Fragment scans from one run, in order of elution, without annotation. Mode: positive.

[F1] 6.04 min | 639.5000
m/z (Th)	214.1199	221.9396	226.9498	240.9100	308.8839	361.1890	363.2116	375.1991	384.8449	392.8391	431.8645	476.8053	510.3067	514.6049	530.5326	536.7761	551.5020	555.3036	636.4320
RelativeIntensity	94	86	73	84	71	78	80	92	84	71	80	71	80	86	100	98	88	76	73

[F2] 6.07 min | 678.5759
m/z (Th)	175.1257	229.1035	263.1285	287.1393	335.1243	400.0551	454.8863	494.7719	522.8181	528.7874	530.2345	540.0225	549.3353	567.7446	586.6837	653.0635	661.4824	662.4400	663.4392
RelativeIntensity	64	59	53	100	47	52	55	53	80	64	57	53	68	55	53	49	65	88	57

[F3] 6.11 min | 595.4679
m/z (Th)	99.9875	142.0591	183.0998	226.9485	243.1172	246.1024	254.1379	265.9575	268.9585	276.8656	290.1246	303.1391	331.1754	338.8542	340.8098	346.1692	394.8966	397.8565	408.8563	434.3907	466.7887	476.8526	478.8104	479.1458	497.1516	511.8000	512.3088	517.8193	520.7900	523.2956	531.2979	532.7485	535.8077	543.2875	557.9279	574.7365
RelativeIntensity	82	66	58	63	69	82	79	58	85	69	81	58	61	65	82	65	71	74	76	94	60	58	60	68	58	58	98	98	68	74	100	60	74	82	66	71

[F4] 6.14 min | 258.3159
m/z (Th)	47.9123	83.9566	109.1020	137.0561	145.1237	157.1570	160.9799	175.1099	178.0082	179.9680	180.1549	180.9840	197.0195	197.9705	211.1076	211.1337	212.2137	213.9219	214.9174	215.9205	216.9336	216.9629	216.9981	227.1346	232.9270	233.1610	234.9361	240.2705	240.9192	243.0213	244.1800	253.0130	253.9478	256.2967
RelativeIntensity	24	28	32	24	20	34	22	21	19	53	21	26	23	22	23	29	21	26	26	26	28	20	22	24	28	38	23	21	23	19	28	21	26	100

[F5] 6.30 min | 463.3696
m/z (Th)	80.9907	142.0591	158.9660	221.8771	223.9333	233.8725	235.1282	258.2313	260.9151	272.1207	295.2250	307.0395	316.1595	319.2386	342.9478	351.2795	367.3307	377.2379	378.9058	380.8958	398.8297	399.8518	399.8876	403.8174	408.4942	415.8561	416.8998	419.1807	421.2184	425.2350	428.8460	434.8471	439.2617	453.7575	461.4592	463.3738
RelativeIntensity	51	58	53	55	53	100	59	52	62	59	55	52	53	69	53	62	58	59	56	67	58	75	73	55	67	67	78	100	56	53	56	59	58	67	67	90

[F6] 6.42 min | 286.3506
m/z (Th)	61.0338	97.1014	101.0005	136.9679	144.0973	162.9686	170.9269	170.9660	176.0676	180.1125	191.0815	196.9501	197.0199	207.1392	215.1934	220.9315	223.2049	243.0187	249.1881	264.7328	268.9886	269.9230	284.2959	284.3236
RelativeIntensity	48	52	53	55	41	45	53	59	50	42	49	47	56	40	40	78	45	42	43	59	47	60	72	100

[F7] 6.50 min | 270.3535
m/z (Th)	122.9644	133.0710	134.9510	135.1129	145.0087	158.9576	170.0093	176.8948	181.8848	195.1384	200.9923	203.9090	214.9099	222.9132	223.2045	226.8648	229.7577	230.8874	233.1823	241.0954	252.9023	253.0701
RelativeIntensity	58	51	47	47	62	100	59	56	45	51	46	69	51	55	55	69	46	45	55	50	47	51

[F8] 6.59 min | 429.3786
m/z (Th)	99.0524	158.9611	174.0317	191.1417	226.9481	227.9512	274.0450	288.9193	290.8847	300.8808	309.0412	317.1336	317.1726	319.1429	319.1784	319.2211	320.8803	325.9735	339.9728	350.8882	354.8699	362.2450	362.8816	364.9065	370.8218	371.1476	380.9001	385.1729	394.8653	395.9972	398.3651	408.5026	427.0636
RelativeIntensity	61	61	53	50	94	59	50	50	50	70	100	66	61	66	83	66	54	86	57	53	74	63	54	50	54	53	36	53	70	63	56	59	61

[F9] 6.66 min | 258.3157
m/z (Th)	122.0590	125.9596	137.1307	140.9252	149.0690	149.1334	180.9796	183.9208	191.0756	191.1829	194.9827	208.1913	225.9064	233.0424	234.9433	237.2142	239.0046	250.9301	251.0351	254.9541	256.2599	256.2906
RelativeIntensity	37	38	32	32	32	34	38	29	32	34	38	47	47	42	36	29	39	35	35	30	100	38

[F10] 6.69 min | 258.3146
m/z (Th)	111.1173	123.1145	131.9667	149.1043	178.9894	179.9586	180.8903	180.9786	183.1188	186.9985	187.1700	201.0967	212.2282	214.9040	216.9307	220.8824	222.8953	234.9453	234.9788	236.0876	236.9446	256.2646
RelativeIntensity	55	45	48	49	53	43	48	41	47	52	44	56	40	47	44	38	52	41	55	41	100	69

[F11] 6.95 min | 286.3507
m/z (Th)	107.0495	113.1298	121.9359	146.1661	164.9815	170.0352	180.0106	186.8678	187.0991	191.1031	195.1772	211.1567	220.9391	229.9537	232.1257	234.1161	237.2203	242.1409	243.1640	253.7606	254.0936	260.9184	266.0355	268.3007	269.2590	273.0639	283.2906	284.2932	284.3303
RelativeIntensity	11	9	12	13	12	9	12	10	10	9	11	13	12	11	11	10	9	10	10	12	12	15	11	18	11	10	9	19	100

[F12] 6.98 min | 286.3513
m/z (Th)	152.8411	153.9824	163.1159	164.1572	164.8899	167.8394	173.9297	175.9514	180.9897	188.9170	193.0951	209.9875	213.1516	217.0454	220.9359	221.9252	224.2170	239.2544	244.0996	246.0375	253.0610	263.0451	284.2969	284.3286
RelativeIntensity	21	16	13	19	13	13	18	13	13	13	14	16	17	14	16	16	16	15	14	17	17	17	68	100

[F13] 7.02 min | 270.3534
m/z (Th)	107.0846	111.1195	112.9353	130.0646	149.1335	155.1119	156.1035	158.9579	162.1918	187.8296	188.9113	191.9489	199.1569	205.8948	211.2032	215.1756	217.1214	219.9458	223.1927	224.2048	229.0705	230.8663	230.8905	230.9438	232.8300	232.9216	233.2158	242.0266	242.9222	245.0984	250.8808	251.2064	268.0913
RelativeIntensity	89	100	66	64	98	70	70	91	64	66	66	96	70	71	64	77	100	73	70	77	84	96	89	93	64	71	79	91	68	68	100	93	82

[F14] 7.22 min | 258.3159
m/z (Th)	103.0736	123.1164	139.1092	171.0146	174.1941	179.9915	180.9835	181.0823	186.9191	192.9477	206.9292	212.1436	212.9212	215.9873	217.1383	218.9402	219.0841	236.9436	237.1432	245.9303	248.9514	256.2556	256.2957
RelativeIntensity	91	67	71	74	83	67	81	74	83	64	76	100	79	71	90	67	83	43	84	91	91	67	78

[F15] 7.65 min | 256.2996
m/z (Th)	112.0043	121.1021	171.0800	172.1673	172.9385	178.9866	184.9411	186.0688	188.9767	195.1382	200.9441	206.0116	213.0726	213.9159	214.0994	215.1373	216.9188	218.9388	223.9512	230.1529	232.0135	233.1031	237.1068	250.9373	252.1114	253.1522
RelativeIntensity	89	75	95	65	91	75	67	91	82	80	71	84	75	85	87	75	82	62	67	76	100	75	80	76	96	75

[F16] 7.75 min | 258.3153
m/z (Th)	114.0610	122.9709	135.0757	149.0628	151.1182	156.8950	157.0820	173.9371	178.9866	181.0454	184.1192	197.9675	198.0375	199.1397	211.0467	227.1764	232.9390	233.9363	240.2676	241.0302	256.2583
RelativeIntensity	30	30	27	25	31	31	22	24	23	28	28	24	26	28	26	23	23	23	24	26	100

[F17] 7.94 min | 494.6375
m/z (Th)	110.1001	158.9573	214.0706	220.9298	222.8955	226.9499	270.3119	288.9189	309.1325	343.1953	356.9068	366.2373	380.7915	404.8546	419.3544	421.1864	431.2818	445.1887	455.1541	480.4238	488.6732	490.1481	492.5436
RelativeIntensity	61	38	54	50	51	100	51	41	50	53	79	67	62	58	76	50	53	51	70	61	46	57	59

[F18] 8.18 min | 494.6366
m/z (Th)	141.9568	158.9606	178.1166	209.9029	220.9392	221.9330	224.9108	226.9469	242.2853	263.1278	278.9054	288.9212	289.3381	289.9342	290.9227	294.8039	297.9905	309.1803	318.8433	332.1968	356.9171	362.9306	379.9439	396.8955	406.1556	441.4157	453.1208	469.8802	471.1753	491.0235	492.2371	492.5299
RelativeIntensity	25	20	29	19	22	18	20	41	24	23	26	100	21	32	34	18	26	19	18	22	22	26	23	22	22	24	21	25	22	23	27	21

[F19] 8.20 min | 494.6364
m/z (Th)	226.9516	240.2209	263.1117	283.1660	288.9225	288.9590	294.9099	296.9744	336.0020	350.8909	377.2641	381.3068	406.1516	410.7490	423.9669	430.2640	430.9042	445.9432	466.0269	471.1969	491.0059	492.3475	492.5531	492.6029	493.0808
RelativeIntensity	61	29	29	34	100	39	29	27	29	36	28	30	33	29	38	29	32	26	34	29	27	28	30	27	29

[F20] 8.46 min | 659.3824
m/z (Th)	158.9611	195.0078	218.9169	265.1341	276.1544	277.1674	313.2646	315.1768	336.8682	339.2285	364.8331	387.0854	430.9097	435.2877	440.0968	466.5399	523.8427	524.8172	532.8456	533.4108	539.1813	541.8326	558.8362	567.0385	575.9211	584.8680	585.2628	601.7280	603.4960	610.7684	635.9509	638.6238	656.6425	657.6084
RelativeIntensity	100	58	66	47	62	59	55	66	53	57	50	54	92	61	64	47	54	49	72	51	51	50	61	54	59	51	50	64	46	53	50	69	69	47

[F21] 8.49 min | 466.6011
m/z (Th)	135.0552	147.0821	149.0972	243.2202	243.9346	270.3186	288.9264	351.8624	357.2626	364.8372	369.2220	380.8188	382.8255	386.2326	386.7099	394.2491	394.8816	399.3474	403.9062	419.1671	422.8670	463.3004	464.5092
RelativeIntensity	100	85	85	85	95	64	71	80	67	69	96	64	73	67	95	69	65	67	64	67	80	80	84

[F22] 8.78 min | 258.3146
m/z (Th)	97.0659	109.0417	119.0891	134.9371	135.0551	141.1592	145.0111	145.1141	152.9540	155.1748	159.1091	170.0093	197.9705	199.1146	215.9202	232.0167	234.9025	236.9476	256.2587	256.2970
RelativeIntensity	60	59	58	43	50	53	78	56	53	48	52	74	45	41	43	46	42	70	100	41

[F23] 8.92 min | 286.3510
m/z (Th)	73.0118	73.9672	90.9757	113.1314	124.1607	130.1161	145.0966	155.1715	156.9766	160.1317	172.9142	182.8244	183.0398	195.0457	201.8499	220.9328	223.0784	224.8775	240.2728	241.2518	246.2669	252.2052	256.1523	260.7372	268.2940	271.0278	276.9704	284.2918
RelativeIntensity	5	5	4	6	4	6	4	4	6	8	5	6	5	5	4	13	5	5	5	6	4	6	5	6	5	4	6	100

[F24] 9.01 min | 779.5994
m/z (Th)	132.9838	146.9758	158.9626	218.9228	226.9487	286.9342	288.9201	298.9233	311.2250	321.1408	341.0270	381.2927	409.2352	412.1150	418.8899	419.3177	422.8790	423.2679	423.3410	424.3463	425.2191	425.3505	434.8270	448.8368	499.1557	508.5775	652.7333	676.7159	690.3798	703.8160	713.7295	772.7179	779.6044
RelativeIntensity	10	7	10	11	10	7	6	7	9	8	8	9	7	8	8	6	7	8	100	25	8	9	7	7	7	7	6	7	7	8	7	7	8

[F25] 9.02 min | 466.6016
m/z (Th)	156.9698	214.2449	226.9514	242.2801	243.2818	296.1764	325.9480	327.9380	350.0383	463.3036	463.7749	464.4866
RelativeIntensity	91	61	61	100	61	75	63	70	68	89	72	72

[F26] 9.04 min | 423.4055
m/z (Th)	135.0502	195.1158	220.9440	286.9869	288.9224	296.1932	314.2021	318.8614	341.2063	354.8804	365.6918	378.8643	381.2877	420.2748	421.1893	421.2465
RelativeIntensity	55	40	41	49	100	42	51	56	56	40	46	46	65	56	39	80

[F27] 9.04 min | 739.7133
m/z (Th)	158.9532	226.9422	296.1966	304.9607	380.7399	381.2956	381.4509	382.2979	382.8710	383.3025	417.8832	484.3784	498.4521	540.8912	543.0920	563.4598	604.7817	609.6614	616.9561	635.7888	639.4725	649.7198	691.2620	721.4635	723.4856	735.4672	737.4915
RelativeIntensity	6	6	6	6	6	100	6	27	5	5	6	6	5	7	6	5	6	8	7	6	6	7	7	7	6	8	6

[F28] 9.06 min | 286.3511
m/z (Th)	85.1021	108.1209	113.0579	168.0351	180.0080	191.9846	200.7835	218.9138	220.9299	220.9829	245.8841	247.1152	250.2443	268.2965	269.3015	273.1857	284.2914	284.3312
RelativeIntensity	15	15	16	16	16	15	19	17	26	17	21	18	23	26	19	18	100	17

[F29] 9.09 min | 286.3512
m/z (Th)	113.1299	116.1108	118.0554	128.0501	135.0482	159.1168	164.0445	164.1468	173.9636	185.0279	204.8793	207.0186	207.8900	213.0874	220.9381	221.8982	245.1389	249.1877	264.8943	268.2901	272.1244	284.0300	284.2564	284.2934	284.3279
RelativeIntensity	41	32	28	35	28	28	34	31	32	35	32	35	28	38	51	35	33	42	28	27	37	24	32	100	35

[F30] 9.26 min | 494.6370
m/z (Th)	140.0616	174.9384	226.9519	238.2479	241.9269	243.2857	270.3134	288.9202	339.3340	343.0211	349.8073	351.8762	355.9611	362.9223	376.0169	381.2973	382.2961	382.8205	385.2229	386.6500	404.1850	412.9264	420.5100	420.8340	424.8990	441.1193	449.1393	460.2923	471.1326	479.3718	486.8389	490.4729	491.2442	491.3637	492.3007	492.5534
RelativeIntensity	26	22	47	24	22	32	67	86	24	26	23	23	26	42	28	100	23	26	46	22	25	23	22	22	23	22	29	29	25	36	25	22	27	24	26	22

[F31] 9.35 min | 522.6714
m/z (Th)	115.1095	168.9732	174.9365	184.8889	226.9509	259.1187	266.0881	285.1670	301.2095	312.8356	313.3145	316.8473	320.8667	322.8662	323.1559	388.8408	438.7833	471.0092	476.9149	480.2979	503.0280	507.4926	520.3375	520.5818
RelativeIntensity	72	69	61	62	64	69	59	74	57	89	67	57	72	74	57	84	59	66	59	57	62	77	69	100

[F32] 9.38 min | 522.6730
m/z (Th)	128.9526	164.9204	173.1430	184.8839	195.0996	214.1580	226.9498	228.2189	253.8751	269.0961	270.3104	301.2091	312.9056	317.9141	320.8592	372.9753	381.2966	385.1732	388.8685	424.7515	434.7441	456.8414	476.7491	480.5199	483.5305	487.3279	489.3113	515.7797	517.0099	520.5809
RelativeIntensity	71	66	51	74	82	94	100	57	72	76	53	75	51	75	71	65	68	60	82	56	62	51	53	59	56	65	56	69	63	91

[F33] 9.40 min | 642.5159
m/z (Th)	135.0203	158.9635	226.9514	227.9630	261.2174	263.1284	270.2460	277.1768	288.9203	301.2052	313.9481	324.9356	327.1457	354.3112	362.9306	371.1473	430.9193	442.8683	482.3444	494.5723	504.8531	508.8955	530.5099	530.7475	531.5089	544.7823	577.8564	581.0279	639.9457	640.2637	640.4419	640.9283
RelativeIntensity	24	23	100	23	27	22	27	16	26	50	24	26	22	29	23	23	39	20	23	23	27	23	19	23	24	24	25	26	21	23	71	25

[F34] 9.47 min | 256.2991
m/z (Th)	123.1193	161.1293	185.1367	196.1439	208.0541	210.8827	215.8890	217.8850	233.8977	253.8978	256.3009
RelativeIntensity	45	48	59	44	43	44	100	46	55	50	59

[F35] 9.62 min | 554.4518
m/z (Th)	155.9643	158.9662	226.9558	240.9101	298.8820	416.8109	418.8735	485.3306	488.8666	505.0065	518.3364	543.8682	543.9100	544.3835	551.2311	551.3105	551.8807	551.9182	552.3534	552.4155
RelativeIntensity	71	70	88	81	63	68	68	59	80	64	71	68	83	88	61	100	71	81	46	85

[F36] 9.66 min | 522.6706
m/z (Th)	106.9468	113.1301	184.8838	204.9024	218.9201	221.1372	226.9491	271.3177	306.8939	307.1380	310.1379	320.8597	355.1743	377.2118	385.8849	386.8383	388.8457	389.8437	389.8712	455.3500	456.8352	457.3397	476.0937	486.0287	488.4318	494.8835	501.7967	504.4662	510.8518	519.3119	519.3481	519.5752	520.3646	520.5775	520.8090
RelativeIntensity	48	39	26	37	44	35	34	34	33	31	32	35	37	31	31	35	63	31	39	33	33	32	54	33	46	31	47	32	31	34	66	32	35	100	31

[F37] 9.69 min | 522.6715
m/z (Th)	88.9734	177.1071	188.0974	216.9195	217.9261	221.1433	226.9496	244.9276	270.3222	285.1067	288.9206	311.2643	320.8603	321.8694	327.2224	349.2842	388.8622	405.8411	413.1670	414.4139	432.7636	456.8424	477.1716	497.1933	502.3143	506.3055	515.7626	519.5497	519.8204	520.4150	520.5745
RelativeIntensity	24	38	34	33	26	29	34	25	31	27	25	25	26	46	29	27	24	27	39	31	32	24	26	24	33	41	29	29	35	24	100

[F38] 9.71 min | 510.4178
m/z (Th)	135.1086	158.9667	243.1617	276.1584	289.9257	306.8957	316.8936	358.2720	373.2144	373.7105	379.9112	393.2347	404.7673	415.8372	425.1708	430.9562	440.7954	442.8806	444.8609	454.1154	471.8176	474.4540	491.5204	498.0490	499.3626	504.8243	507.3875	507.4258	507.8544	508.3183	508.3751	508.5800
RelativeIntensity	13	9	10	11	9	15	9	13	11	9	9	12	10	9	9	10	11	9	10	10	13	11	9	11	10	12	13	9	18	9	10	100

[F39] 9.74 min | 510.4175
m/z (Th)	128.9503	133.0826	188.0998	232.1290	235.1285	238.9002	256.2685	276.1545	298.1805	306.8925	308.8805	309.1884	333.1854	371.1402	374.8764	385.3567	410.4843	413.7529	419.1669	437.2291	442.8736	443.8752	468.2784	485.1466	490.8621	493.5423	499.8407	503.8489	507.3515	507.5549	507.8865	508.2589	508.5810
RelativeIntensity	13	12	13	15	12	10	11	11	17	11	11	9	10	9	9	15	11	10	10	9	12	10	10	9	10	9	13	12	21	12	13	9	100

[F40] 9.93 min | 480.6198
m/z (Th)	72.0951	162.9455	178.8777	195.1163	207.0960	226.9513	278.8964	284.8115	330.1191	334.7530	342.8598	352.8970	370.8067	384.9857	419.2443	429.7291	433.1975	444.3096	445.2642	477.3292	478.3242	478.5298
RelativeIntensity	71	54	49	56	47	47	53	45	50	62	45	51	51	78	60	51	64	100	47	91	71	35

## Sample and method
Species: Cyanobacteria
Instrument: maXis
Study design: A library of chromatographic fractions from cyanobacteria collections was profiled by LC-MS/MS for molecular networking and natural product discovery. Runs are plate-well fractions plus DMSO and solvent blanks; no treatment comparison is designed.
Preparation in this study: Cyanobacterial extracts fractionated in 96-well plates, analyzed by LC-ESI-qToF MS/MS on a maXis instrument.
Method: LC-ESI-qToF MS/MS, maXis
Study: Cyanobacteria
